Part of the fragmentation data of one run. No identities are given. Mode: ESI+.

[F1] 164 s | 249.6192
139.0047 7
139.0544 9
145.0177 8
157.0485 6
161.0653 30
163.0286 9
174.0753 6
181.0381 10
183.0793 26
189.0454 14
196.0832 6
205.0916 28
207.0536 55
218.1009 9
225.0643 7
227.1040 100
228.1077 8
233.0700 23

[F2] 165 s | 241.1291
103.0255 5
131.0641 16
140.0692 7
144.0740 3
145.0651 4
147.0510 9
165.0580 4
173.0654 4
175.0576 3
191.0765 6
193.0745 4
197.1053 5
217.0905 8
218.0903 3
219.0869 5
219.1166 15
235.1046 6
241.1288 100

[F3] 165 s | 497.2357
437.2359 12
438.2420 3
495.2425 100
495.3003 6
497.2356 51

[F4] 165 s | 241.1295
96.0404 3
118.0535 4
129.0373 4
139.1002 4
144.0671 6
147.0490 4
166.0845 11
188.0969 5
192.0819 6
193.0784 7
205.1257 6
210.1050 4
218.0558 4
218.0934 6
219.1210 9
223.0581 4
223.1673 3
241.1287 100

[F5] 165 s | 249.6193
89.0585 11
139.0013 13
139.0547 12
145.0164 11
157.0496 20
161.0662 21
163.0270 14
174.0703 11
181.0370 8
183.0786 23
185.0455 18
189.0439 12
196.0864 13
205.0912 34
207.0554 47
225.0617 10
227.1043 100
233.0691 26

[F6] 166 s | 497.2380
437.2363 12
495.2411 100
497.2399 11

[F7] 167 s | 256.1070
133.0183 8
141.1111 8
147.0385 12
161.0605 25
168.0550 8
174.0710 22
175.1143 7
177.0478 12
183.0763 20
203.0760 8
205.0104 9
205.0902 8
220.0532 8
223.0551 8
230.1606 8
239.1515 24
254.1479 8
256.1099 100

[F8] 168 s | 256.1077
84.0827 15
159.0798 8
160.0398 8
173.0713 9
177.0304 9
177.1007 7
183.0773 8
183.1507 8
196.0863 10
205.0909 12
206.0916 7
221.1205 9
224.1207 7
227.1038 17
233.0676 16
235.9334 7
239.1496 10
256.1081 100

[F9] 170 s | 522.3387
87.0440 4
89.0596 53
133.0858 52
134.0891 4
177.1119 23
221.1385 7
265.1645 4
309.1906 3
503.3063 100
504.3094 23
505.3114 5
520.3328 92
522.3381 5

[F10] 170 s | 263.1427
89.0614 4
123.0604 2
127.0280 2
129.0456 2
144.0710 5
147.0485 9
161.0679 2
165.0616 4
166.0811 2
184.1069 2
188.0994 3
191.0780 6
192.0726 2
197.0975 2
205.0921 2
217.0955 4
219.1144 3
263.1416 100

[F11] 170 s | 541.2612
481.2682 8
482.2688 2
539.2679 49
541.2617 100

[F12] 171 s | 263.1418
89.0622 6
132.0645 7
144.0742 19
165.0707 3
166.0861 5
167.0803 3
188.1013 5
191.0786 12
193.0696 5
210.1134 6
217.0922 5
219.0849 4
219.1160 4
235.1044 6
241.1293 8
246.0814 4
261.1166 15
263.1419 100

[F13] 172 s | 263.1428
89.0566 7
117.9922 7
131.0632 8
132.0621 8
144.0706 28
147.0541 7
153.0874 8
165.0632 7
166.0839 19
191.0795 21
217.0767 10
217.0990 9
218.0950 10
237.8226 8
241.1257 8
242.1100 8
261.1232 13
263.1429 100

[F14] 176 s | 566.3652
89.0595 30
133.0857 33
177.1124 16
221.1383 6
265.1643 3
309.1910 3
547.3327 69
548.3363 18
549.3390 4
564.3592 100
566.3645 7

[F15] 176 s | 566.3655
87.0441 3
89.0596 34
133.0859 35
177.1124 15
221.1387 5
547.3328 65
548.3368 16
549.3380 4
564.3594 100
566.3668 6

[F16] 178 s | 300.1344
86.0974 10
89.0609 26
147.0417 19
161.0451 10
165.1245 10
183.0775 11
193.0736 12
193.1416 34
225.0897 13
231.0373 11
235.0958 10
249.1131 13
256.1047 10
269.1112 15
280.1122 11
283.1695 10
283.2090 10
300.1312 100

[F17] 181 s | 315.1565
89.0597 7
133.0874 3
145.0145 2
163.0269 5
174.0733 2
177.1162 3
183.0774 4
188.1045 2
196.0827 3
207.0555 9
218.0990 3
233.0699 5
240.1135 3
251.0790 8
271.1320 5
277.0965 8
293.1448 15
315.1577 100

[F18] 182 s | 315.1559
89.0591 5
133.0835 6
161.0638 3
163.0303 5
183.0781 3
188.1050 2
189.0420 3
196.0844 3
205.0933 2
207.0532 6
225.0647 3
233.0685 4
240.1163 3
251.0811 8
277.0952 5
293.1444 13
307.1644 2
315.1570 100

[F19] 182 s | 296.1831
79.0558 7
80.0549 21
89.0592 100
102.0674 43
111.0742 17
124.0787 15
131.0712 7
133.0851 77
142.0941 11
155.0987 44
164.1031 19
168.1118 10
175.0955 7
177.1125 45
177.1515 7
221.1371 13
237.0974 7
265.0798 7

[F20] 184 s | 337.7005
89.0595 100
133.0853 66
144.0782 50
166.0906 58
177.1119 18
188.1030 53
207.0533 19
210.1160 20
218.0995 16
232.1281 15
240.1107 8
251.0803 19
254.1442 9
277.0942 8
293.1493 13
315.1588 29
329.1883 38
329.6864 9

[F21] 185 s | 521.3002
89.0610 64
109.0033 17
133.0870 46
153.0303 51
197.0540 17
221.1358 15
285.1108 23
305.1506 20
407.2117 17
419.2245 17
482.2604 19
503.3087 59
504.2815 97
504.7763 49
512.7880 33
513.2889 28
515.2696 100
515.7695 48

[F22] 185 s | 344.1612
89.0595 20
103.0383 23
133.0900 22
144.0760 10
175.0935 11
195.0980 13
204.0687 10
218.0982 10
233.1205 12
251.0827 12
252.1052 13
254.1437 15
309.1902 17
312.1934 15
314.1213 11
336.1732 10
342.1776 14
344.1588 100

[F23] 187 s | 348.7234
80.0546 14
89.0594 99
90.0631 5
102.0678 20
124.0802 10
133.0858 100
144.0774 8
146.0937 5
155.0996 26
166.0898 8
177.1126 62
188.1029 7
199.1258 17
221.1385 25
243.1535 7
265.1644 7
340.2111 17
340.7136 10

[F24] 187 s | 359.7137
89.0592 100
133.0858 69
134.0905 13
144.0772 47
155.1007 10
166.0900 50
177.1127 44
188.1039 41
207.0563 9
210.1180 23
221.1376 13
232.1306 14
251.0798 7
337.1724 10
340.7113 11
341.2144 8
351.2011 39
351.7031 9

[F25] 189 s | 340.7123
80.0546 21
87.0442 4
89.0592 100
90.0632 6
102.0680 26
111.0749 3
124.0816 25
131.0706 5
133.0858 96
134.0910 5
146.0935 16
155.0993 21
164.1050 5
168.1080 4
177.1120 43
199.1240 10
221.1359 7
283.1763 4

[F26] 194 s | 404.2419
89.0590 100
133.0857 79
134.0883 12
144.0765 29
166.0909 41
177.1133 35
188.1035 37
207.0538 8
210.1172 28
221.1379 14
232.1307 17
254.1434 15
381.1951 8
384.7376 19
385.2418 10
395.2270 38
395.7311 20
396.2333 9

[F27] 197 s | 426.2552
89.0594 100
124.0816 10
133.0857 92
144.0765 31
166.0903 36
177.1116 37
188.1033 50
210.1170 40
221.1404 24
232.1301 33
233.0710 9
254.1469 22
276.1554 11
406.2452 9
406.7523 20
415.2636 8
417.2398 76
417.7434 29

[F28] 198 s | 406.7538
80.0546 14
87.0415 8
89.0596 100
102.0678 14
107.0692 5
120.0749 4
124.0809 21
131.0725 10
133.0858 100
134.0902 5
146.1001 4
151.0973 4
155.0992 26
175.0960 7
177.1111 53
199.1285 13
221.1392 19
243.1523 8

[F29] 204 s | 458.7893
80.0548 9
87.0455 6
89.0597 92
102.0681 11
103.0401 13
124.0793 9
133.0851 100
155.1027 16
166.0904 13
175.0989 6
177.1136 65
199.1258 25
221.1387 34
243.1498 23
265.1653 14
309.1910 6
450.2747 12
457.2385 6

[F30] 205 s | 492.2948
89.0598 82
124.0798 11
133.0858 100
144.0775 14
166.0902 22
177.1124 38
188.1027 14
210.1203 17
221.1397 23
232.1291 24
243.1531 13
254.1425 14
276.1579 17
472.2915 11
472.7846 15
480.8015 16
483.2785 35
483.7792 22

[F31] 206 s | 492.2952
89.0595 61
133.0857 100
144.0762 10
155.1015 9
166.0890 16
175.0953 9
177.1122 34
188.1034 16
199.1256 10
210.1177 9
221.1383 27
232.1295 14
254.1421 10
472.2835 14
480.8007 27
481.3051 21
483.2785 45
483.7812 20

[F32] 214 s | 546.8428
89.0603 90
102.0667 19
103.0376 10
133.0870 100
144.0767 12
153.0332 11
166.0908 16
177.1127 63
199.1252 36
221.1387 47
230.1579 11
237.0793 9
243.1509 20
265.1668 10
327.1992 15
353.2120 10
538.3145 11
545.2880 12

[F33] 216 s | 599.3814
89.0589 64
133.0853 72
144.0771 17
166.0902 10
175.0955 8
177.1120 50
188.1039 16
221.1378 19
243.1506 18
254.1460 8
309.1927 8
582.3500 17
590.8695 100
591.3680 60
591.8766 16
593.3459 43
593.8498 13
599.3821 80

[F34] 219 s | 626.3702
89.0589 15
133.0857 19
177.1130 12
199.1257 4
221.1399 7
265.1646 4
456.9936 4
477.9895 4
478.9938 4
541.0090 8
559.0266 4
615.3592 8
615.8583 6
623.0328 100
623.3493 4
623.8734 17
624.0324 28
624.3775 13

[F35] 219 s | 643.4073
89.0590 53
131.0702 7
133.0855 87
144.0747 10
177.1113 38
232.1323 9
243.1467 7
265.1646 9
298.1680 7
317.7055 9
626.3828 8
634.8942 80
635.3997 40
635.8918 12
636.3975 9
637.3719 24
637.8779 12
643.4101 100

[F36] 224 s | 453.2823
89.0590 100
102.0672 19
124.0779 28
132.0733 8
133.0857 87
144.0763 15
146.0952 15
155.1002 18
166.0857 14
177.1133 49
199.1305 18
221.1387 28
243.1458 11
254.2147 8
265.1657 9
276.1566 7
359.2537 10
405.2172 9

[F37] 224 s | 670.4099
80.0545 16
89.0602 100
103.0400 29
124.0803 16
133.0869 47
134.0909 16
151.0765 18
169.0845 27
177.1117 73
180.0957 27
199.1262 28
221.1438 64
243.1543 51
287.1756 17
659.3937 23
667.8691 18
667.9021 38
668.4002 34

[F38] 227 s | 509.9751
89.0595 100
124.0818 11
133.0849 88
144.0782 22
155.0997 15
166.0911 23
168.1043 13
177.1119 63
188.1028 16
199.1238 10
210.1190 10
221.1383 34
243.1453 9
254.1432 12
276.1581 15
287.1758 9
298.1713 9
496.9759 10

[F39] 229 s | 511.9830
89.0596 84
102.0681 14
124.0809 21
133.0857 100
144.0773 18
146.0941 11
166.0898 16
177.1132 41
188.1042 13
199.1248 24
210.1167 11
215.1271 59
221.1387 39
243.1494 15
254.1434 12
265.1661 12
479.2826 15
497.2928 11

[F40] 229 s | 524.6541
87.0451 14
89.0592 85
102.0680 36
111.0712 13
133.0852 100
144.0782 24
155.0970 27
166.0931 30
177.1129 56
185.1173 15
188.1005 19
199.1191 15
210.1188 14
221.1384 31
232.1299 34
243.1519 16
254.1478 12
276.1583 16

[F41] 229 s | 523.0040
87.0423 13
89.0607 100
90.0639 16
124.0786 30
133.0868 66
144.0783 12
146.0925 14
155.1017 26
166.0892 15
175.0966 13
177.1138 51
188.1051 14
199.1282 14
219.1151 11
221.1385 37
276.1562 24
518.9706 16
520.2812 28

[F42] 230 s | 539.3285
89.0600 100
133.0854 95
144.0786 19
146.0942 21
166.0875 15
174.0676 15
177.1129 41
188.1029 24
196.0894 14
199.1253 22
210.1176 17
221.1163 15
230.1562 17
232.1313 19
235.7967 15
251.0767 14
254.1441 32
265.1675 15

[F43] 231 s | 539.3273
87.0454 12
89.0600 81
102.0690 15
124.0803 30
133.0856 100
144.0789 22
146.0952 14
166.0897 34
168.1103 11
177.1120 93
188.1045 26
199.1241 16
215.1274 28
221.1397 28
232.1290 20
265.1655 13
283.1724 14
534.3284 12

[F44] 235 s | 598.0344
89.0587 94
113.0588 17
124.0821 17
133.0848 100
144.0768 19
177.1124 62
215.1280 61
221.1386 40
243.1537 24
248.8020 11
259.1542 12
265.1693 11
397.2433 13
452.2523 14
590.7073 13
591.3743 24
592.3746 10
592.6865 15

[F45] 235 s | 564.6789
89.0598 100
102.0685 9
117.0904 14
120.0771 10
124.0809 25
133.0872 50
135.0963 10
155.0987 37
166.0889 13
176.9847 9
177.1137 53
188.1095 17
199.1291 23
221.1419 31
243.1560 17
265.1667 15
276.1539 11
295.1801 8

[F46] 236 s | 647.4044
89.0600 7
115.0781 5
133.0858 14
153.0905 5
166.0847 5
197.1148 13
215.1273 100
216.1324 13
241.1369 5
259.1522 17
260.1637 4
303.1738 15
347.1991 5
523.3209 5
611.3624 13
629.3771 12
630.3752 5
647.4033 28

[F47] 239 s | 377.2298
129.1032 6
139.0368 10
150.1390 6
169.0539 7
177.1654 6
181.0850 6
196.1700 6
199.0952 6
251.1337 6
261.1803 14
267.9335 7
284.0201 8
290.1049 7
313.2338 7
329.1798 6
330.1907 7
370.1869 6
377.2281 100

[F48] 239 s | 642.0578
87.0433 17
89.0584 90
117.0902 16
133.0855 100
141.0882 27
177.1127 47
188.1069 16
199.1225 19
200.1215 16
215.1357 19
221.1387 32
243.1565 28
309.1862 19
502.8282 21
596.9089 16
602.0383 17
639.3860 18
642.0534 17

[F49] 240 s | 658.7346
89.0604 43
95.0876 13
124.0819 28
133.0846 100
155.0984 28
168.1119 15
177.1101 26
199.1250 14
200.1273 13
221.1365 25
243.1523 16
322.1907 29
339.7260 13
419.2223 14
618.6325 13
655.1022 14
656.3783 14
656.7335 26

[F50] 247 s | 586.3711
80.0540 21
89.0604 100
133.0835 61
134.0919 15
146.0937 33
155.0990 15
168.0669 16
175.1014 31
177.1127 64
199.0993 19
199.1332 58
221.1414 29
243.1440 23
292.8226 14
302.1699 15
409.1794 18
411.2252 19
586.3776 40

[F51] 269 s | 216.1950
125.0950 7
153.1288 11
155.1061 16
159.0436 15
160.9170 11
173.1363 14
174.1584 10
174.1891 100
175.0282 16
175.1686 9
175.1862 13
203.9372 8
216.1930 72

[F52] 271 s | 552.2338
89.0603 13
133.0846 18
177.1100 17
183.1383 11
221.1494 12
232.1315 15
233.0889 9
337.0196 10
395.2278 18
413.2338 45
414.2424 18
431.2442 17
493.1893 31
511.1714 11
512.2112 12
529.2161 100
530.2209 17
547.2378 34

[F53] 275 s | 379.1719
83.0485 9
89.0575 14
97.0607 12
116.0367 11
128.0606 8
159.1187 8
168.1040 8
177.1283 20
198.1985 8
199.1297 8
224.1266 10
233.9279 8
266.2141 10
284.1544 8
319.1585 11
321.1704 12
336.0865 8
379.1750 100

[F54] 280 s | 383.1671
121.1007 8
122.1028 4
145.0876 3
161.1370 5
261.1534 3
301.1718 3
321.1387 4
321.1648 6
323.1464 6
325.9765 4
367.0782 3
381.1877 100
383.1701 92

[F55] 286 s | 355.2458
81.0329 3
134.1103 3
137.0977 2
157.0828 2
171.1353 2
202.9536 3
219.1005 2
234.1568 3
253.0727 4
289.1319 3
295.1238 2
309.2581 3
316.1575 2
328.1120 2
337.1187 3
337.2112 2
353.1774 4
355.2467 100

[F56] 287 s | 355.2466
119.0867 7
123.1164 4
137.0970 5
158.0502 5
161.0635 7
175.1300 4
186.1330 5
264.1931 7
284.8802 5
291.1808 4
292.1710 5
295.1511 4
295.2287 5
335.0128 4
346.1717 6
352.8448 4
353.1753 11
355.2475 100

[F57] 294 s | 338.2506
83.0865 6
97.1036 7
112.0226 7
151.1041 7
165.0707 6
171.1384 100
172.1425 10
203.0127 9
210.1267 9
235.0838 6
239.0653 6
264.2207 8
277.1429 6
303.3086 11
308.1000 9
320.2266 6
321.2325 11
331.1200 6

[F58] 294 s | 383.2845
171.1381 100
172.1421 13
365.2555 11

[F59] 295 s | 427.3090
89.0602 4
171.1383 100
172.1417 9
409.2835 15
410.2759 6

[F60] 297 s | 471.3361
89.0603 3
171.1378 100
172.1420 11
453.3058 15
454.3089 5
469.2063 3

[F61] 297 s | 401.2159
123.0695 4
138.9384 4
147.1218 6
206.9659 5
232.1227 4
244.0589 4
266.8941 4
275.1165 14
343.2056 6
353.1703 4
369.3055 5
371.1902 5
377.0023 6
378.2102 5
379.1927 5
389.1931 6
399.2744 6
401.2180 100

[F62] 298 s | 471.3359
171.1384 100
172.1440 9
453.3054 15
454.3078 5
471.3313 5

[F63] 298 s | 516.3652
89.0593 4
133.0861 3
171.1383 100
172.1416 11
497.3322 15
498.3374 5
514.3578 20

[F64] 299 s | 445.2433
137.0939 5
147.0757 5
147.1189 8
149.0964 5
163.1481 5
165.0929 5
175.1264 5
182.0576 5
198.9894 5
205.1607 5
225.0043 6
237.0738 5
266.0077 5
358.9326 6
387.2455 9
389.2541 5
421.1620 5
445.2452 100

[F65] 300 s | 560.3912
89.0598 4
133.0862 7
171.1379 100
172.1421 14
177.1113 3
541.3584 29
542.3626 8
558.3853 61
560.3903 5

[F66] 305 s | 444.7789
81.0695 10
89.0576 7
129.0574 7
135.1236 9
171.1374 100
201.0459 7
207.1348 7
225.0039 9
240.1161 8
253.1613 8
267.1741 7
275.1751 7
309.1895 7
312.1620 7
362.1452 7
409.1665 8
409.2814 8
427.2889 10

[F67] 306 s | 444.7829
121.0582 11
124.0811 9
159.0795 10
171.1379 100
172.1405 36
177.1127 12
187.1493 12
189.1614 10
193.1307 9
221.1339 9
251.1688 11
279.2361 12
288.2166 10
358.2309 11
399.2462 10
417.1485 10
420.1222 9
442.1399 9

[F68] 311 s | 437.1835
164.9950 19
215.1557 20
258.9972 40
277.0058 37
373.1345 25
378.0992 22
379.1785 21
391.1522 100
393.1533 26
407.1241 41
409.1568 78
409.9325 22
410.1620 29
412.1219 53
414.1649 41
430.1304 64
434.2973 26
435.2915 54

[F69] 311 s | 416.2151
119.0853 100
120.0897 10
135.0792 12
391.1505 6
409.1589 4
416.2135 4

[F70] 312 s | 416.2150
119.0856 100
120.0889 11
135.0802 15
416.2163 4

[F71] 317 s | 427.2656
97.0987 8
121.0713 11
183.1800 8
254.2491 21
255.2581 13
285.2411 100
285.7220 9
286.2497 14
358.2270 8
365.2008 12
405.1626 14
408.2500 17
409.2467 13
423.1714 13
425.2492 17
425.3547 12
425.4290 9
427.2662 12

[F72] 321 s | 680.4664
81.0704 7
109.0865 7
120.0783 9
157.1312 7
163.1521 7
227.0922 7
321.2448 10
323.2635 8
335.1649 8
353.1846 9
357.1471 13
387.1531 12
405.1612 15
408.0014 8
574.3146 7
672.7281 8
678.4290 8
680.4637 100

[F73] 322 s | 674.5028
89.0584 12
117.0913 24
165.0894 18
175.1417 13
177.1116 15
233.1826 15
234.1770 13
249.1447 12
323.2562 16
357.1447 21
358.1513 26
461.6849 13
577.3987 21
579.2664 13
600.3044 13
654.7487 13
672.4634 13
674.5087 100

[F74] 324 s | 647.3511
89.0576 11
109.1056 18
177.1171 12
204.0516 12
223.1535 13
271.1695 27
331.1911 22
335.1642 100
336.1735 31
337.1092 12
337.1576 24
353.1729 43
355.1895 13
372.1552 12
605.1720 12
643.9292 13
645.0287 14
645.4173 21

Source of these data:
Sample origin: Homo sapiens
Instrument: maXis
Study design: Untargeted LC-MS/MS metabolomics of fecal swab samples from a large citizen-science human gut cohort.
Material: feces
Extract: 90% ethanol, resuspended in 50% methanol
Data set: AmericanGut3K dataset
